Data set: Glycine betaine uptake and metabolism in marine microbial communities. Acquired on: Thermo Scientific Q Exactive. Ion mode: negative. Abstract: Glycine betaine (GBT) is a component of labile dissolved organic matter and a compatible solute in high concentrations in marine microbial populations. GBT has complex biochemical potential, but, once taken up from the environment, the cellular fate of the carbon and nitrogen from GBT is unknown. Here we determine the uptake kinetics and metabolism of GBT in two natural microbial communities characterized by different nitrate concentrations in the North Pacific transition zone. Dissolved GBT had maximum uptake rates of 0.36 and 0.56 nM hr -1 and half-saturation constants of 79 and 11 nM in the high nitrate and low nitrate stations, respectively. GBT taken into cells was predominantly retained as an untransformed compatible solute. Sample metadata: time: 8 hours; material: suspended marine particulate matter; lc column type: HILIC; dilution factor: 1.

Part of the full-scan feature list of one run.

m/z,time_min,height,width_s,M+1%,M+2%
61.0045,20.60,2.7e5,8,-,-
60.9738,20.62,1.7e5,9,-,-
61.0359,20.63,3.2e5,79,-,-
141.0006,20.65,9.7e4,11,-,-
101.0596,20.66,2.8e5,10,-,-
85.0283,20.66,1.4e5,15,-,-
112.9845,20.68,4.5e5,116,-,-
88.0392,20.68,1.1e5,25,-,-
147.0191,20.68,1.1e5,9,-,-
119.0241,20.70,4.0e5,7,-,-
190.0729,20.70,3.9e5,9,-,-
200.0575,20.70,1.8e5,10,-,-
225.0892,20.70,1.8e5,13,-,-
84.0192,20.70,1.4e5,7,-,-
110.0236,20.70,1.4e5,19,-,-
272.9244,20.70,1.2e5,13,-,-
188.9539,20.70,1.2e5,8,-,-
142.9623,20.70,9.2e4,7,-,-
89.0133,20.71,2.6e5,18,-,-
135.0555,20.71,2.5e5,15,-,-
215.0739,20.71,1.8e5,86,-,-
133.0591,20.71,1.6e5,24,-,-
161.0826,20.71,1.6e5,11,-,-
112.0393,20.71,1.4e5,7,-,-
191.0934,20.71,1.3e5,6,-,-
162.0777,20.71,1.0e5,6,-,-
73.0157,20.73,1.3e5,7,-,-
222.9147,20.74,1.2e5,14,-,-
135.9441,20.74,1.1e5,6,-,-
165.0775,20.76,1.8e5,20,-,-
200.0937,20.76,1.4e5,16,-,-
129.0547,20.76,1.0e5,22,-,-
128.0343,20.76,8.7e4,14,-,-
337.9066,20.77,1.7e5,20,-,-
121.0397,20.79,5.8e5,5,-,-
187.0620,20.79,5.1e5,5,-,-
173.0462,20.79,4.3e5,5,-,-
172.0622,20.79,3.8e5,10,-,-
201.0778,20.79,3.3e5,10,-,-
178.0616,20.79,2.9e5,14,-,-
120.0192,20.79,2.6e5,16,-,-
117.0190,20.79,2.3e5,6,-,-
108.0555,20.79,1.7e5,16,-,-
310.9042,20.79,1.2e5,5,-,-
60.9789,20.81,2.8e5,63,-,-
304.9207,20.81,2.1e5,45,-,-
80.9156,20.81,1.5e5,9,-,-
133.9841,20.82,1.7e5,8,-,-
129.0912,20.82,1.5e5,57,-,-
171.1383,20.82,1.3e5,29,-,-
248.9223,20.85,2.5e5,9,-,-
137.0458,20.85,1.3e5,7,-,-
140.9646,20.87,4.1e5,67,-,-
98.0348,20.87,1.7e5,7,-,-
123.9010,20.87,1.0e5,15,-,-
76.0028,20.89,3.1e5,23,-,-
94.0035,20.89,2.0e5,8,-,-
228.9318,20.89,1.3e5,17,-,-
188.9538,20.89,1.0e5,7,-,-
107.0239,20.90,5.7e5,12,-,-
125.0346,20.90,4.9e5,11,-,-
112.9981,20.90,1.5e5,19,-,-
101.0345,20.90,1.1e5,9,-,-
98.9656,20.93,9.3e4,14,-,-
134.9809,20.95,1.3e5,18,-,-
61.0167,20.96,6.6e5,7,-,-
265.9104,20.96,1.1e5,7,-,-
114.9351,20.98,1.6e5,90,-,-
280.9058,20.98,1.4e5,11,-,-
249.4228,20.98,1.2e5,12,-,-
89.0133,21.01,2.1e5,10,-,-
108.0386,21.01,1.8e5,19,-,-
190.9744,21.03,1.6e5,25,-,-
89.0232,21.03,1.4e5,42,-,-
135.9442,21.03,1.3e5,17,-,-
128.0343,21.03,1.2e5,10,-,-
184.0624,21.06,1.7e5,11,-,-
100.0029,21.06,1.5e5,49,-,-
112.9980,21.06,1.5e5,5,-,-
205.0727,21.08,1.3e5,12,-,-
88.0392,21.08,1.0e5,13,-,-
179.0568,21.09,1.8e5,20,-,-
239.9232,21.09,1.7e5,23,-,-
61.0095,21.09,1.5e5,10,-,-
61.0044,21.11,2.7e5,28,-,-
156.9423,21.11,2.0e5,35,-,-
165.0187,21.11,1.4e5,15,-,-
370.8926,21.12,1.4e5,27,-,-
240.9461,21.12,1.3e5,9,-,-
255.2330,21.14,5.7e5,4,-,-
108.0192,21.15,6.0e5,4,-,-
97.0396,21.15,5.7e5,4,-,-
162.0665,21.15,5.7e5,6,-,-
90.0086,21.15,5.1e5,12,-,-
149.0459,21.15,5.0e5,9,-,-
187.0620,21.15,4.5e5,5,-,-
140.0456,21.15,3.9e5,12,-,-
152.0457,21.15,3.7e5,10,-,-
164.0458,21.15,3.0e5,9,-,-
135.0555,21.15,2.7e5,3,-,-
98.0348,21.15,2.6e5,10,-,-
228.0889,21.15,2.1e5,9,-,-
185.0826,21.15,2.1e5,12,-,-
188.0573,21.15,2.1e5,10,-,-
134.0715,21.15,2.0e5,10,-,-
154.0614,21.15,2.0e5,5,-,-
160.0621,21.15,1.7e5,10,-,-
110.0236,21.15,1.5e5,8,-,-
232.0840,21.15,1.3e5,8,-,-
133.9841,21.15,1.2e5,15,-,-
203.0935,21.15,9.4e4,14,-,-
61.0021,21.17,4.4e5,15,-,-
129.0548,21.17,9.3e4,18,-,-
60.9741,21.19,1.6e5,19,-,-
117.0184,21.19,1.5e5,25,-,-
337.9068,21.20,1.2e5,13,-,-
227.9204,21.22,2.2e5,24,-,-
280.9059,21.22,1.4e5,8,-,-
257.9214,21.23,1.1e5,10,-,-
135.9441,21.23,9.6e4,6,-,-
114.9351,21.27,1.2e5,9,-,-
225.0893,21.28,1.4e5,18,-,-
246.9300,21.30,3.9e5,39,-,-
133.0591,21.30,2.0e5,17,-,-
154.0614,21.30,1.6e5,8,-,-
90.0086,21.31,5.9e5,5,-,-
147.0668,21.31,4.8e5,7,-,-
259.9197,21.31,2.3e5,22,-,-
200.0573,21.31,1.9e5,4,-,-
174.0667,21.31,1.8e5,23,-,-
191.0934,21.31,1.6e5,7,-,-
134.0712,21.31,1.5e5,5,-,-
171.1384,21.31,1.4e5,7,-,-
183.0671,21.31,1.1e5,18,-,-
345.8880,21.34,1.8e5,12,-,-
67.0290,21.36,2.1e5,10,-,-
239.9233,21.38,3.0e5,11,-,-
102.0549,21.38,1.2e5,24,-,-
227.9168,21.39,2.3e5,15,-,-
205.1594,21.39,1.7e5,24,-,-
61.0270,21.41,2.9e5,23,-,-
418.8666,21.41,1.9e5,15,-,-
484.8385,21.41,9.4e4,10,-,-
61.0046,21.44,2.5e5,11,-,-
312.9021,21.44,2.3e5,28,-,-
352.8946,21.44,1.6e5,18,-,-
250.9206,21.44,1.5e5,10,-,-
228.9318,21.46,3.2e5,15,-,-
61.0364,21.46,2.9e5,11,-,-
107.0372,21.46,1.5e5,15,-,-
336.8893,21.46,1.2e5,10,-,-
60.8696,21.47,6.4e5,10,-,-
286.9228,21.47,1.7e5,16,-,-
342.8792,21.47,1.4e5,10,-,-
80.0107,21.49,4.5e5,13,-,-
162.9593,21.49,4.4e5,11,-,-
292.9058,21.49,2.4e5,22,-,-
166.9567,21.49,2.1e5,15,-,-
303.9033,21.49,1.7e5,7,-,-
325.8917,21.49,1.5e5,11,-,-
400.8683,21.50,1.6e5,7,-,-
407.8687,21.50,1.2e5,7,-,-
